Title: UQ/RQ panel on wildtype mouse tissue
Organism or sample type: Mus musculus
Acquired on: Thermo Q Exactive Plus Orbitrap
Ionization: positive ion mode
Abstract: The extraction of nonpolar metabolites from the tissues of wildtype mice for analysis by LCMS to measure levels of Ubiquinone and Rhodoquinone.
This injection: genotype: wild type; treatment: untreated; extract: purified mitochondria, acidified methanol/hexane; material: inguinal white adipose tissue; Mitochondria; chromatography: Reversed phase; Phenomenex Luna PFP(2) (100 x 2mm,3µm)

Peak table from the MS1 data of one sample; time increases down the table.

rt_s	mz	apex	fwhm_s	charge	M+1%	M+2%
347	811.572	1.6e4	16	-	-	-
347	747.534	1.4e4	12	-	-	-
347	685.203	1.4e4	9	-	-	-
348	907.709	4.9e4	6	-	-	-
348	932.835	3.7e4	10	-	-	-
348	955.768	3.1e4	5	-	-	-
348	974.818	2.9e4	6	-	-	-
348	971.713	2.4e4	6	-	-	-
348	993.706	2.1e4	8	-	-	-
348	638.649	1.8e4	17	-	-	-
348	720.720	1.6e4	3	-	-	-
348	659.505	1.6e4	6	-	-	-
348	665.584	1.5e4	8	-	-	-
348	639.408	1.4e4	28	-	-	-
349	972.809	2.1e4	4	-	-	-
349	713.442	2.0e4	25	-	-	-
349	855.747	1.8e4	14	-	-	-
349	819.589	1.8e4	25	-	-	-
349	879.609	1.6e4	17	-	-	-
350	906.821	5.0e4	6	-	-	-
350	672.529	4.0e4	259	-	-	-
350	621.435	3.6e4	6	-	-	-
350	879.772	3.0e4	5	-	-	-
350	630.621	2.9e4	27	-	-	-
350	693.469	2.1e4	11	-	-	-
350	619.428	1.8e4	35	-	-	-
350	986.682	1.8e4	8	-	-	-
350	674.509	1.4e4	7	-	-	-
350	636.660	1.4e4	4	1	59	-
350	880.779	3.5e4	6	1	62	-
350	955.733	3.1e4	4	-	-	-
350	661.503	2.6e4	11	-	-	-
350	636.667	1.6e4	5	1	51	-
351	934.822	3.4e4	4	-	-	-
351	905.815	2.1e4	8	-	-	-
351	908.783	4.9e4	2	-	-	-
351	703.415	2.5e4	7	-	-	-
352	621.630	2.5e4	11	1	51	-
352	835.572	1.8e4	2	-	-	-
352	683.431	1.4e4	4	-	-	-
353	931.688	1.5e4	5	-	-	-
353	643.515	1.5e4	29	-	-	-
353	851.704	7.4e4	9	-	-	-
353	600.500	4.6e4	3	-	-	-
353	910.722	3.4e4	8	-	-	-
353	649.425	2.3e4	6	-	-	-
353	962.680	2.2e4	11	-	-	-
353	673.523	1.6e4	49	1	68	-
355	883.723	3.6e4	5	-	-	-
355	936.703	2.8e4	4	-	-	-
355	852.718	2.2e4	6	-	-	-
355	757.468	1.4e4	10	-	-	-
355	832.631	1.4e4	10	-	-	-
355	879.757	6.2e4	8	1	69	-
355	621.443	3.8e4	9	-	-	-
355	660.669	3.0e4	7	-	-	-
355	753.505	2.1e4	4	-	-	-
355	796.527	2.0e4	27	-	-	-
355	966.815	1.4e4	6	-	-	-
356	827.731	2.5e4	10	-	-	-
356	797.666	6.0e4	6	1	53	20
356	798.667	3.1e4	7	-	-	-
356	884.708	2.4e4	5	-	-	-
357	661.667	1.6e4	8	3	69	-
357	821.747	1.5e4	10	-	-	-
358	813.633	7.6e4	6	1	70	-
358	959.682	7.2e4	12	1	78	-
358	909.693	6.4e4	17	-	-	-
358	853.737	6.3e4	14	1	51	-
358	907.665	4.9e4	11	-	-	-
358	686.425	4.9e4	27	1	23	-
358	912.715	4.6e4	10	-	-	-
358	885.691	3.9e4	5	1	58	-
358	787.623	3.2e4	7	-	-	-
358	788.615	3.1e4	12	1	36	-
358	780.158	2.8e4	6	-	-	-
358	766.690	2.6e4	7	1	64	-
358	815.655	2.3e4	7	-	-	-
358	835.571	2.3e4	4	-	-	-
358	713.441	2.2e4	27	1	41	-
358	605.416	2.0e4	6	-	-	-
358	633.453	1.9e4	7	-	-	-
358	848.787	1.8e4	14	-	-	-
358	935.684	5.2e4	9	1	66	-
358	934.661	4.9e4	6	-	-	-
358	779.151	3.3e4	6	-	-	-
358	781.154	2.6e4	5	1	53	-
358	649.433	2.4e4	11	1	54	-
358	659.517	2.0e4	3	-	-	-
358	693.470	1.7e4	31	-	-	-
358	861.589	1.6e4	7	-	-	-
358	707.479	1.5e4	17	-	-	-
358	647.466	1.4e4	9	-	-	-
359	772.633	1.6e4	6	-	-	-
359	635.463	3.4e4	50	-	-	-
359	661.497	2.1e4	12	-	-	-
359	791.550	2.0e4	38	-	-	-
359	811.559	1.7e4	15	-	-	-
359	612.505	1.6e4	7	-	-	-
360	915.703	5.1e4	5	-	-	-
360	600.471	3.6e4	17	-	-	-
360	910.696	3.2e4	13	-	-	-
360	952.839	3.0e4	13	-	-	-
360	862.754	2.5e4	6	-	-	-
360	843.701	2.1e4	12	-	-	-
360	677.481	1.9e4	14	-	-	-
360	842.682	1.9e4	10	-	-	-
360	775.573	1.8e4	30	-	-	-
360	857.669	1.5e4	13	-	-	-
360	719.540	1.4e4	5	-	-	-
361	942.706	2.5e4	12	-	-	-
361	837.745	1.9e4	7	-	-	-
362	727.460	2.2e4	18	-	-	-
362	703.415	2.2e4	7	-	-	-
362	956.749	2.2e4	9	-	-	-
363	610.614	3.9e4	26	1	40	-
363	771.641	3.9e4	14	1	67	-
363	792.591	2.7e4	21	1	75	-
363	630.625	2.3e4	6	-	-	-
363	673.531	1.4e4	6	-	-	-
363	939.741	7.0e4	17	1	65	-
363	941.719	4.7e4	9	-	-	-
363	894.700	4.1e4	6	-	-	-
363	601.531	3.3e4	5	-	-	-
363	726.455	2.3e4	25	-	-	-
363	835.564	1.8e4	2	-	-	-
363	659.510	1.7e4	15	-	-	-
364	946.854	3.5e4	7	-	-	-
364	720.727	1.8e4	7	1	51	-
364	721.501	1.7e4	17	-	-	-
364	962.696	1.4e4	9	-	-	-
364	801.602	1.4e4	7	-	-	-
364	920.859	7.4e4	4	-	-	-
364	918.837	7.2e4	3	1	61	-
364	893.821	5.3e4	7	1	78	-
364	985.695	4.6e4	13	1	70	50
364	974.827	3.7e4	9	1	73	54
364	995.729	2.2e4	10	-	-	-
364	744.581	1.9e4	33	-	-	-
365	931.700	2.5e4	3	-	-	-
366	979.770	3.5e4	7	1	80	-
366	946.717	3.5e4	6	-	-	-
366	906.696	7.5e4	7	-	-	-
366	710.511	2.7e4	22	-	-	-
366	631.554	2.5e4	20	-	-	-
366	714.589	2.3e4	8	-	-	-
366	753.506	2.1e4	6	-	-	-
366	617.466	1.6e4	4	-	-	-
367	907.682	6.3e4	6	1	46	-
367	912.734	2.8e4	6	-	-	-
367	792.602	2.8e4	13	-	-	-
367	908.669	2.4e4	14	-	-	-
367	732.557	2.3e4	10	-	-	-
367	730.559	2.2e4	23	-	-	-
367	882.666	2.2e4	4	-	-	-
367	777.579	1.4e4	40	-	-	-
367	811.703	1.6e4	3	-	-	-
367	725.679	1.4e4	6	-	-	-
368	832.748	6.6e4	6	1	66	31
368	915.718	5.3e4	14	-	-	-
368	837.702	4.2e4	6	1	72	-
368	888.764	2.2e4	9	-	-	-
368	623.506	1.8e4	15	-	-	-
368	932.702	1.4e4	8	-	-	-
369	853.665	5.7e4	5	-	-	-
369	920.710	5.6e4	2	-	-	-
369	881.670	5.2e4	4	-	-	-
369	931.686	4.4e4	5	-	-	-
369	854.685	3.2e4	2	-	-	-
369	947.698	2.9e4	7	-	-	-
369	810.549	2.9e4	25	-	-	-
369	827.653	2.8e4	3	-	-	-
369	806.735	2.7e4	8	1	56	-
369	703.403	2.2e4	15	-	-	-
369	605.531	1.9e4	10	-	-	-
369	692.619	1.6e4	14	-	-	-
369	731.489	2.0e4	22	-	-	-
369	862.780	1.4e4	5	-	-	-
370	612.558	3.7e4	4	-	-	-
370	642.497	2.2e4	9	-	-	-
370	665.587	1.5e4	12	-	-	-
371	666.607	5.6e4	12	1	47	-
371	935.705	4.8e4	6	1	56	-
371	636.594	3.6e4	37	1	42	-
371	626.580	2.8e4	12	1	38	-
371	788.608	2.0e4	23	1	52	-
371	703.416	2.0e4	23	-	-	-
371	682.639	1.8e4	6	-	-	-
371	677.481	1.5e4	4	-	-	-
371	978.843	1.4e4	5	-	-	-
371	730.567	2.3e4	5	-	-	-
371	938.743	2.1e4	4	-	-	-
371	957.739	1.9e4	6	-	-	-
371	695.636	1.5e4	9	-	-	-
371	738.548	1.5e4	6	-	-	-
371	619.433	1.4e4	4	-	-	-
372	940.760	2.9e4	7	-	-	-
372	697.652	2.5e4	5	-	-	-
372	728.590	1.6e4	14	-	-	-
372	642.598	1.9e4	11	-	-	-
372	753.517	1.7e4	6	-	-	-
373	956.753	2.8e4	4	-	-	-
373	835.578	1.5e4	12	-	-	-
374	946.703	5.0e4	6	-	-	-
374	911.714	4.4e4	7	-	-	-
374	721.500	1.5e4	10	-	-	-
374	685.401	7.5e4	2	-	-	-
374	654.609	3.8e4	36	1	55	-
374	632.645	2.7e4	7	-	-	-
374	661.498	2.6e4	22	1	26	-
374	931.703	2.5e4	9	-	-	-
374	626.574	2.0e4	6	-	-	-
374	861.600	2.0e4	3	-	-	-
374	777.581	1.9e4	8	-	-	-
374	791.560	1.8e4	15	-	-	-
374	957.715	1.8e4	3	-	-	-
374	989.716	1.4e4	13	-	-	-
375	961.695	4.5e4	23	-	-	-
375	937.713	3.5e4	4	-	-	-
375	611.586	3.5e4	16	-	-	-
375	912.737	3.0e4	3	-	-	-
375	936.677	2.7e4	3	-	-	-
375	963.696	2.5e4	23	-	-	-
375	619.426	1.7e4	29	-	-	-
375	645.497	1.6e4	11	-	-	-
375	639.408	1.6e4	7	-	-	-
375	717.556	1.5e4	23	-	-	-
377	650.434	2.0e4	6	-	-	-
377	881.775	5.4e4	6	1	53	-
377	980.860	1.7e4	6	1	61	-
377	676.451	1.5e4	10	-	-	-
379	600.497	4.2e4	4	-	-	-
379	928.817	2.5e4	9	-	-	-
379	734.748	2.0e4	5	-	-	-
379	645.503	1.8e4	5	-	-	-
379	908.690	1.5e4	7	-	-	-
379	855.750	6.5e4	9	1	53	18
379	871.729	3.2e4	17	-	-	-
379	717.711	2.0e4	6	-	-	-
379	967.681	1.8e4	7	-	-	-
379	639.413	1.7e4	15	-	-	-
379	955.845	1.7e4	2	-	-	-
379	964.707	1.5e4	19	-	-	-
379	615.482	1.4e4	87	-	-	-
380	854.733	2.6e4	12	-	-	-
380	734.739	2.2e4	12	1	59	-
380	883.680	2.1e4	6	-	-	-
380	815.647	1.6e4	4	-	-	-
380	796.544	1.5e4	9	-	-	-
380	647.469	1.4e4	12	-	-	-
380	753.501	2.2e4	6	-	-	-
380	619.438	1.5e4	8	-	-	-
382	633.450	1.5e4	7	-	-	-
382	832.633	1.5e4	20	-	-	-
382	707.485	1.4e4	7	-	-	-
382	880.759	5.8e4	12	-	-	-
383	642.507	3.2e4	30	-	-	-
383	939.732	2.2e4	9	-	-	-
383	767.530	2.1e4	9	-	-	-
383	886.702	1.6e4	7	-	-	-
383	700.556	1.5e4	51	-	-	-
384	794.731	4.9e4	6	1	51	13
384	800.684	2.0e4	7	-	-	-
384	659.513	1.4e4	9	-	-	-
385	843.676	4.0e4	13	-	-	-
385	799.691	3.7e4	6	-	-	-
385	621.442	3.7e4	62	-	-	-
385	907.660	3.6e4	6	-	-	-
385	600.474	3.3e4	12	-	-	-
385	913.710	3.1e4	18	-	-	-
385	816.653	1.9e4	9	-	-	-
385	751.538	1.9e4	6	-	-	-
385	762.563	1.6e4	7	-	-	-
385	811.569	1.4e4	20	-	-	-
385	850.775	1.4e4	14	-	-	-
385	815.661	3.6e4	7	-	-	-
385	730.560	2.4e4	67	-	-	-
386	937.699	4.5e4	15	1	66	-
386	962.695	3.6e4	22	-	-	-
386	912.718	3.1e4	2	-	-	-
386	732.557	2.5e4	78	-	-	-
386	727.458	1.9e4	4	-	-	-
386	775.575	1.7e4	95	-	-	-
386	682.487	1.7e4	18	-	-	-
386	793.594	1.5e4	6	-	-	-
386	686.618	1.4e4	4	-	-	-
387	907.675	5.0e4	3	1	59	-
387	936.686	4.7e4	10	-	-	-
387	883.664	4.3e4	9	-	-	-
387	686.435	4.2e4	2	-	-	-
387	892.679	4.2e4	9	-	-	-
387	694.634	3.8e4	25	-	-	-
387	669.422	3.6e4	100	-	-	-
387	773.430	3.0e4	45	-	-	-
387	915.687	2.9e4	12	-	-	-
387	865.662	2.7e4	5	1	68	-
387	631.555	2.2e4	8	-	-	-
387	760.577	2.2e4	33	1	56	-
387	703.400	2.2e4	11	-	-	-
387	969.713	1.7e4	11	-	-	-
387	837.582	1.7e4	5	-	-	-
387	857.642	1.6e4	2	-	-	-
387	733.546	1.5e4	46	-	-	-
387	624.598	2.2e4	21	1	37	-
387	649.437	2.1e4	14	-	-	-
387	942.728	1.7e4	9	-	-	-
388	870.722	3.2e4	14	-	-	-
388	953.830	2.1e4	16	1	76	-
388	814.635	1.5e4	10	-	-	-
388	797.546	1.5e4	4	-	-	-
388	719.542	1.4e4	18	-	-	-
389	971.743	7.5e4	12	1	71	34
389	880.625	5.0e4	11	-	-	-
389	615.586	4.6e4	20	1	53	-
389	682.638	3.8e4	24	1	46	-
389	941.729	3.4e4	7	-	-	-
389	632.646	2.6e4	59	-	-	-
389	610.186	2.5e4	23	-	-	-
389	934.694	2.5e4	12	-	-	-
389	792.593	2.4e4	27	-	-	-
389	944.706	2.2e4	10	-	-	-
389	652.636	2.2e4	6	-	-	-
389	836.578	1.6e4	7	-	-	-
389	744.578	1.6e4	16	-	-	-
390	639.611	6.4e4	23	-	-	-
390	681.486	6.1e4	22	-	-	-
390	686.426	3.9e4	12	-	-	-
390	670.626	3.0e4	22	1	30	-
390	731.491	1.8e4	10	-	-	-
390	932.734	1.7e4	7	-	-	-
390	967.690	1.7e4	6	-	-	-
390	633.457	1.5e4	12	-	-	-
390	642.600	1.5e4	14	-	-	-
390	705.514	1.4e4	44	-	-	-
390	817.468	1.4e4	17	-	-	-
390	857.659	1.4e4	5	-	-	-
390	948.723	2.2e4	11	-	-	-
390	631.551	2.0e4	13	-	-	-
391	952.838	4.5e4	7	1	56	-
391	727.464	2.4e4	22	-	-	-
391	698.660	2.2e4	21	-	-	-
391	753.511	2.1e4	23	-	-	-
391	695.638	1.7e4	19	-	-	-
391	608.606	1.5e4	13	-	-	-
391	664.620	4.0e4	22	-	-	-
391	760.584	1.8e4	21	-	-	-
391	982.800	1.7e4	12	-	-	-
391	837.596	1.6e4	23	-	-	-
392	987.714	3.2e4	8	1	58	57
392	753.519	2.0e4	5	-	-	-
393	796.545	1.7e4	12	1	74	-
393	645.504	1.8e4	31	-	-	-
393	611.186	1.5e4	28	-	-	-
394	912.821	3.9e4	8	-	-	-
394	913.797	3.0e4	7	-	-	-
394	941.710	2.7e4	5	-	-	-
394	944.723	2.2e4	5	-	-	-
394	791.546	2.1e4	35	-	-	-
394	649.439	2.1e4	7	-	-	-
394	684.204	1.8e4	22	-	-	-
394	648.473	1.7e4	7	-	-	-
395	934.707	3.6e4	9	-	-	-
395	914.830	3.2e4	7	-	-	-
395	943.703	2.9e4	6	-	-	-
395	605.417	2.4e4	39	-	-	-
395	774.583	1.8e4	67	-	-	-
395	819.589	1.6e4	33	-	-	-
395	633.450	1.5e4	6	-	-	-
395	879.621	7.3e4	7	-	-	-
395	933.709	6.0e4	11	1	65	-
395	918.715	5.6e4	10	-	-	-
395	630.620	3.4e4	62	-	-	-
395	949.691	3.4e4	10	-	-	-
395	613.619	3.3e4	15	-	-	-
395	611.589	3.2e4	10	-	-	-
395	936.702	2.8e4	12	-	-	-
395	889.823	2.5e4	7	1	71	-
395	951.680	2.1e4	6	-	-	-
395	962.708	2.0e4	7	-	-	-
395	618.630	1.9e4	23	-	-	-
395	863.621	1.9e4	38	-	-	-
395	858.673	1.9e4	18	-	-	-
395	693.473	1.7e4	8	-	-	-
395	777.581	1.6e4	15	-	-	-
395	836.590	1.5e4	11	-	-	-
396	748.554	2.1e4	26	-	-	-
396	652.631	2.0e4	12	-	-	-
396	793.593	1.8e4	6	-	-	-
398	841.698	2.4e4	8	-	-	-
398	974.758	2.0e4	9	-	-	-
398	726.455	2.0e4	22	-	-	-
398	665.629	1.8e4	24	-	-	-
398	943.712	3.1e4	4	-	-	-
398	813.716	1.9e4	5	-	-	-
398	703.416	1.7e4	6	-	-	-
399	808.747	2.1e4	4	1	61	-
399	624.604	2.0e4	15	1	40	-
399	829.664	1.6e4	5	1	71	-
399	731.485	1.5e4	6	-	-	-
399	735.526	1.4e4	22	-	-	-
